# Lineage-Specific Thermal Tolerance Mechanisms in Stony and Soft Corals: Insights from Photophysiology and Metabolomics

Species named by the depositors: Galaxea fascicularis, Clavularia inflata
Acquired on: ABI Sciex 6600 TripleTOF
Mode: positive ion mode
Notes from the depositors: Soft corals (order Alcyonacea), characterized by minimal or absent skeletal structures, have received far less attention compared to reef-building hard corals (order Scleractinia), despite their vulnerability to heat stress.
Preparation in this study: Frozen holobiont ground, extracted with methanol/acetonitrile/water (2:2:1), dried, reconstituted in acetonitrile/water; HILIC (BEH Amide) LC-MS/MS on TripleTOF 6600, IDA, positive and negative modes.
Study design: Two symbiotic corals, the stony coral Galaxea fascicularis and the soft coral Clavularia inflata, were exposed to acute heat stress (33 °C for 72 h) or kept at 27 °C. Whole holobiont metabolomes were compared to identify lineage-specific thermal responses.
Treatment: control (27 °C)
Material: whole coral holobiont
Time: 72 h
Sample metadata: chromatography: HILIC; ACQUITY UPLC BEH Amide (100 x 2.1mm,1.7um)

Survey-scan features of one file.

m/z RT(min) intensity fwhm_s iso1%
258.118 4.40 1.2e6 3 -
287.208 4.41 5.5e6 3 -
206.077 4.41 2.0e6 67 -
120.081 4.41 1.4e6 8 -
130.098 4.43 1.1e7 5 6
98.071 4.43 5.9e6 15 -
97.076 4.43 5.2e6 7 -
94.065 4.43 2.3e6 8 -
70.065 4.43 1.5e6 5 -
251.150 4.43 1.1e6 3 -
213.146 4.44 1.4e6 3 -
162.112 4.46 6.5e6 3 -
330.130 4.47 2.0e6 4 -
220.129 4.47 1.8e6 5 -
167.055 4.47 1.1e6 11 -
98.975 4.48 1.4e7 5 -
104.107 4.48 9.2e6 5 -
195.124 4.48 2.4e6 3 -
419.166 4.48 1.2e6 3 -
139.018 4.48 1.1e6 28 -
141.066 4.49 9.2e6 3 -
666.270 4.49 6.1e6 7 25
115.087 4.49 3.5e6 3 -
790.314 4.49 2.9e6 5 -
701.264 4.49 2.2e6 4 30
119.090 4.51 5.2e6 2 -
301.212 4.51 4.9e6 4 12
84.081 4.51 4.8e6 3 13
202.155 4.51 2.5e6 4 -
273.192 4.51 2.0e6 4 -
216.003 4.51 1.1e6 22 -
154.084 4.51 1.1e6 3 -
182.058 4.52 1.4e7 3 -
242.070 4.52 1.3e7 4 11
145.099 4.52 6.8e6 5 7
297.178 4.52 4.3e6 2 -
267.119 4.52 3.2e6 3 -
283.096 4.52 2.4e6 4 -
244.103 4.52 2.0e6 4 -
369.187 4.52 1.3e6 3 -
249.181 4.52 1.2e6 3 -
184.057 4.52 1.1e6 9 -
226.092 4.53 1.1e7 4 15
216.054 4.53 3.8e6 4 -
77.042 4.53 3.0e6 5 -
325.152 4.53 2.9e6 3 -
384.082 4.53 2.3e6 4 -
116.986 4.53 1.8e6 25 -
298.224 4.53 1.4e6 3 -
323.194 4.53 1.3e6 3 -
555.448 4.53 1.2e6 3 -
119.090 4.54 1.6e7 3 9
140.068 4.54 6.6e6 4 -
200.077 4.54 4.9e6 4 -
235.165 4.54 3.0e6 3 -
156.042 4.54 1.8e6 3 -
82.998 4.54 1.1e6 13 -
98.975 4.56 1.5e7 5 -
183.061 4.56 9.2e6 25 -
84.081 4.56 7.6e6 3 8
284.046 4.56 5.4e6 19 -
262.038 4.56 4.0e6 6 -
141.005 4.56 3.5e6 28 -
412.353 4.56 3.1e6 4 -
125.028 4.56 1.5e6 26 -
339.017 4.56 1.2e6 23 -
158.012 4.57 1.3e7 29 7
297.991 4.57 6.7e6 20 -
146.081 4.57 5.5e6 5 -
240.003 4.57 5.3e6 22 15
307.062 4.57 4.6e6 20 35
266.036 4.57 3.4e6 18 29
258.014 4.57 2.0e6 25 23
258.998 4.57 1.7e6 18 -
266.053 4.57 1.3e6 20 -
224.025 4.57 1.1e6 18 -
265.052 4.58 3.8e6 23 -
323.040 4.58 3.7e6 20 -
300.024 4.58 3.3e6 20 -
223.041 4.58 3.2e6 30 -
176.092 4.58 2.2e6 5 -
338.968 4.58 1.6e6 26 -
78.037 4.58 1.4e6 3 -
298.978 4.58 1.2e6 22 -
414.954 4.58 1.2e6 13 -
282.013 4.59 1.3e7 21 23
166.051 4.59 9.0e6 30 12
197.992 4.59 3.3e6 30 -
97.991 4.59 3.0e6 66 -
281.030 4.59 2.8e6 23 -
240.987 4.59 1.9e6 20 -
286.044 4.59 1.5e6 18 -
340.988 4.59 1.5e6 20 -
292.048 4.59 1.2e6 6 -
185.059 4.59 1.2e6 25 -
283.000 4.59 1.1e6 13 -
182.032 4.60 3.4e6 28 -
398.976 4.60 2.8e6 19 27
440.003 4.60 2.2e6 21 27
382.999 4.60 1.6e6 21 42
285.048 4.60 1.5e6 19 -
424.025 4.60 1.5e6 11 45
239.019 4.60 1.4e6 29 -
184.062 4.60 1.2e6 14 -
247.201 4.61 5.0e6 6 12
242.036 4.61 3.2e6 22 -
184.045 4.61 1.4e6 15 -
267.049 4.61 1.3e6 22 -
382.015 4.61 1.3e6 22 -
401.009 4.61 1.1e6 11 -
126.022 4.62 4.9e6 32 6
105.104 4.62 4.4e6 4 -
99.055 4.62 3.9e6 4 -
322.990 4.62 2.9e6 26 -
200.025 4.62 1.9e6 26 -
143.038 4.62 1.1e6 58 -
256.964 4.63 3.4e6 21 -
284.011 4.63 2.2e6 18 -
274.975 4.63 1.8e6 20 -
143.995 4.64 2.0e6 28 -
255.980 4.64 1.4e6 26 -
152.071 4.65 1.5e6 3 -
179.005 4.67 1.2e7 4 5
182.079 4.67 4.8e6 4 9
258.065 4.67 3.8e6 4 -
242.087 4.67 3.4e6 3 -
142.086 4.67 3.2e6 4 -
263.196 4.67 2.3e6 3 -
198.053 4.67 1.2e6 3 -
283.114 4.67 1.1e6 4 -
104.112 4.68 1.0e7 11 -
104.115 4.68 2.3e6 9 -
165.054 4.68 1.5e6 9 -
98.096 4.69 1.6e6 5 -
104.103 4.70 6.7e6 5 -
272.197 4.70 3.3e6 3 -
86.097 4.70 1.3e6 23 -
680.285 4.71 2.0e6 3 -
398.374 4.73 1.3e6 12 -
126.077 4.75 4.3e6 13 -
118.086 4.76 5.7e6 7 7
415.171 4.76 1.9e6 3 22
405.150 4.76 1.5e6 5 -
297.185 4.76 1.3e6 13 -
679.282 4.78 5.1e6 3 -
666.270 4.78 2.1e6 5 -
397.160 4.78 1.3e6 4 -
429.187 4.78 1.2e6 7 -
104.112 4.79 4.0e6 7 -
177.066 4.79 1.1e6 7 -
115.087 4.80 7.4e6 5 5
83.060 4.80 6.0e6 8 -
100.076 4.80 4.5e6 8 -
88.076 4.80 3.8e6 4 -
204.123 4.80 3.4e6 3 -
221.124 4.80 2.9e6 5 -
184.058 4.80 1.5e6 8 -
144.066 4.80 1.2e6 6 -
148.097 4.81 5.0e6 3 -
665.266 4.82 5.5e6 3 -
679.282 4.82 4.2e6 2 -
219.145 4.82 3.9e6 3 -
156.032 4.82 2.0e6 3 -
102.055 4.83 3.0e6 3 -
190.107 4.84 3.0e6 3 -
160.148 4.84 2.5e6 3 -
201.123 4.84 1.6e6 4 -
500.245 4.85 1.3e7 3 34
358.146 4.85 2.4e6 8 -
155.129 4.85 2.2e6 5 -
413.176 4.86 2.7e6 6 -
429.155 4.86 2.3e6 5 -
182.074 4.86 2.2e6 9 -
260.098 4.87 5.2e6 6 -
251.625 4.87 2.5e6 5 -
199.056 4.87 1.9e6 6 -
258.065 4.89 1.5e7 7 16
401.177 4.89 1.1e7 6 35
568.805 4.89 3.7e6 3 -
727.893 4.89 2.8e6 3 -
417.154 4.90 7.7e6 7 -
417.705 4.90 6.2e6 4 36
283.113 4.90 5.4e6 7 -
299.091 4.90 4.6e6 5 -
659.343 4.90 4.1e6 4 -
576.793 4.90 3.8e6 3 -
489.260 4.90 3.2e6 5 81
276.075 4.90 1.9e6 5 -
79.797 4.90 1.7e6 4 -
102.055 4.91 1.0e7 11 -
409.716 4.91 6.4e6 5 64
497.249 4.91 6.1e6 5 64
142.086 4.91 2.9e6 12 -
656.339 4.91 2.3e6 5 -
333.202 4.92 1.2e7 5 18
101.035 4.92 2.2e6 7 -
357.142 4.93 9.3e6 10 -
560.266 4.93 4.4e6 4 -
112.076 4.93 3.4e6 7 -
355.183 4.93 3.2e6 6 -
303.191 4.94 3.0e6 9 -
158.081 4.94 2.1e6 7 -
155.129 4.96 1.9e6 7 -
160.068 4.97 3.3e6 6 -
196.133 4.97 2.4e6 5 -
163.098 4.97 1.9e6 13 -
143.036 4.97 1.6e6 13 -
125.025 4.97 1.3e6 17 -
158.118 5.00 1.2e7 13 -
156.113 5.00 8.2e6 5 -
415.171 5.00 3.6e6 2 -
397.160 5.00 2.8e6 3 -
126.066 5.00 1.2e6 5 -
244.049 5.01 4.0e6 5 -
174.136 5.01 3.6e6 4 -
113.107 5.01 3.4e6 5 -
147.078 5.01 3.1e6 7 -
111.092 5.01 2.4e6 6 -
132.102 5.01 1.9e6 17 -
269.098 5.01 1.6e6 5 -
325.173 5.01 1.2e6 6 -
115.087 5.02 1.3e7 5 6
228.072 5.02 5.2e6 4 -
172.097 5.02 2.6e6 5 -
250.054 5.02 1.5e6 6 -
73.076 5.02 1.1e6 7 -
128.071 5.03 6.6e6 9 -
410.276 5.03 4.0e6 3 -
325.131 5.03 2.6e6 9 -
160.046 5.03 1.5e6 6 -
152.082 5.03 1.1e6 8 -
85.028 5.04 1.1e7 4 -
318.116 5.04 6.8e6 4 -
205.121 5.04 2.0e6 3 -
190.108 5.04 1.9e6 7 -
137.082 5.04 1.5e6 8 -
277.089 5.05 9.6e6 3 -
665.266 5.05 3.8e6 8 -
145.049 5.05 3.1e6 3 -
554.234 5.05 2.1e6 8 -
212.128 5.05 1.2e6 5 -
324.276 5.05 1.0e6 5 -
146.086 5.06 8.8e6 7 -
361.160 5.06 3.7e6 3 -
540.219 5.06 2.8e6 11 -
402.259 5.06 2.5e6 4 -
187.098 5.06 1.4e6 9 -
244.168 5.07 7.0e6 4 -
192.079 5.07 2.8e6 3 -
285.144 5.07 1.2e6 8 -
408.042 5.07 1.1e6 5 -
274.103 5.08 5.6e6 7 -
166.051 5.08 2.5e6 24 -
220.129 5.08 2.0e6 7 -
180.077 5.09 4.1e6 4 -
130.086 5.09 3.5e6 6 -
162.067 5.09 3.0e6 6 -
276.155 5.09 2.6e6 5 -
203.103 5.09 2.2e6 7 -
175.098 5.09 1.7e6 10 -
159.066 5.09 1.2e6 3 -
161.094 5.11 6.3e6 3 -
90.055 5.11 2.7e6 3 -
398.374 5.11 2.5e6 8 -
112.087 5.11 1.7e6 10 -
100.087 5.11 1.7e6 9 -
163.073 5.11 1.5e6 7 -
202.108 5.11 1.4e6 9 -
192.123 5.11 1.4e6 6 -
201.087 5.11 1.4e6 7 -
177.066 5.11 1.3e6 5 -
178.108 5.11 1.1e6 7 -
114.066 5.11 1.1e6 8 -
83.060 5.12 7.4e6 17 -
228.145 5.12 7.4e6 4 -
301.139 5.12 7.0e6 3 -
118.086 5.12 6.3e6 11 -
204.105 5.12 2.8e6 3 -
162.085 5.12 2.6e6 3 -
112.062 5.12 2.5e6 7 -
206.138 5.12 2.4e6 3 -
196.096 5.12 1.9e6 3 -
188.093 5.12 1.2e6 7 -
149.082 5.13 1.7e6 14 -
185.082 5.13 1.1e6 9 -
71.061 5.14 3.1e6 3 -
104.071 5.16 8.8e6 5 -
333.213 5.16 2.8e6 5 -
101.095 5.16 1.4e6 4 -
247.004 5.16 1.3e6 14 -
86.060 5.17 9.4e6 5 -
87.044 5.17 8.9e6 5 -
156.113 5.17 6.1e6 4 -
88.087 5.17 3.9e6 5 -
193.020 5.17 3.8e6 4 -
97.991 5.17 1.2e6 11 -
666.270 5.18 2.1e6 14 -
282.014 5.19 1.4e6 3 -
245.149 5.21 5.5e6 8 -
162.067 5.21 3.6e6 3 -
322.990 5.21 1.8e6 14 -
88.076 5.22 7.6e6 7 -
126.077 5.22 6.7e6 4 -
289.139 5.22 5.8e6 4 13
116.071 5.22 4.7e6 6 -
196.133 5.22 4.3e6 5 -
159.067 5.22 1.3e6 5 -
160.090 5.23 6.6e6 4 -
144.066 5.23 4.5e6 7 -
203.103 5.23 2.4e6 7 -
102.055 5.23 1.9e6 7 -
206.113 5.23 1.7e6 5 -
116.082 5.23 1.2e6 5 -
240.159 5.23 1.2e6 4 -
163.098 5.24 2.1e6 41 -
177.066 5.24 1.7e6 5 -
142.086 5.24 1.2e6 4 -
262.981 5.24 1.1e6 5 -
420.149 5.24 1.1e6 3 -
114.091 5.25 1.2e7 10 -
212.128 5.25 8.6e6 4 -
126.077 5.25 8.0e6 11 -
160.104 5.25 7.6e6 4 -
98.071 5.25 6.7e6 22 -
101.071 5.25 4.5e6 7 -
96.056 5.25 4.4e6 19 -
74.060 5.25 3.6e6 61 -
120.102 5.25 3.5e6 7 -
165.058 5.25 2.4e6 3 -
163.073 5.25 2.1e6 8 -
415.171 5.25 1.4e6 3 -
96.044 5.25 1.3e6 7 -
177.113 5.25 1.3e6 10 -
81.045 5.25 1.3e6 4 -
404.993 5.25 1.2e6 5 -
97.040 5.25 1.1e6 5 -
103.050 5.25 1.1e6 5 -
121.076 5.25 1.0e6 5 -
112.051 5.25 1.0e6 33 -
83.060 5.26 8.4e6 23 -
178.107 5.26 5.8e6 3 -
99.055 5.26 5.6e6 42 -
122.071 5.26 5.3e6 5 -
112.062 5.26 3.3e6 9 -
84.081 5.26 2.1e6 15 -
192.102 5.26 2.1e6 3 -
285.192 5.26 2.0e6 3 -
85.076 5.26 1.6e6 31 -
112.087 5.26 1.5e6 6 -
173.082 5.26 1.5e6 40 -
127.073 5.26 1.3e6 9 -
170.117 5.26 1.2e6 3 -
199.098 5.26 1.1e6 5 -
198.149 5.26 1.0e6 3 -
239.139 5.27 4.1e6 3 -
256.154 5.27 2.4e6 4 -
149.082 5.27 2.1e6 9 -
393.297 5.27 1.7e6 9 -
213.114 5.27 1.1e6 13 -
200.128 5.28 5.7e6 5 -
189.123 5.28 1.7e6 3 -
164.128 5.29 5.6e6 24 -
225.123 5.29 2.8e6 3 -
218.150 5.29 2.2e6 4 -
184.071 5.29 1.4e6 5 -
216.098 5.30 1.2e7 4 10
186.089 5.30 1.1e7 3 -
102.091 5.30 9.5e6 4 -
163.110 5.30 6.7e6 4 -
224.059 5.30 3.4e6 4 -
141.102 5.30 1.9e6 5 -
140.082 5.30 1.6e6 7 -
152.082 5.30 1.3e6 7 -
154.074 5.32 2.5e6 4 -
145.105 5.32 2.2e6 5 -
101.079 5.33 1.3e7 3 -
184.094 5.33 3.3e6 3 -
481.313 5.33 1.9e6 4 -
165.113 5.33 1.2e6 17 -
474.176 5.34 9.7e6 4 17
329.119 5.34 3.1e6 5 22
218.139 5.34 1.8e6 5 -
354.151 5.34 1.2e6 3 -
329.058 5.34 1.2e6 5 -
417.078 5.34 1.1e6 3 -
98.097 5.35 1.5e7 5 10
168.063 5.35 1.2e7 10 9
498.178 5.35 1.1e7 4 50
625.242 5.35 8.2e6 4 54
480.181 5.35 6.3e6 4 48
502.150 5.35 6.1e6 4 52
647.225 5.35 6.0e6 4 44
496.143 5.35 5.5e6 3 29
230.082 5.35 5.2e6 3 -
351.084 5.35 5.0e6 5 -
198.053 5.35 4.8e6 7 -
641.219 5.35 4.3e6 4 38
351.101 5.35 3.8e6 5 29
198.112 5.35 3.0e6 4 -
72.081 5.35 2.9e6 12 -
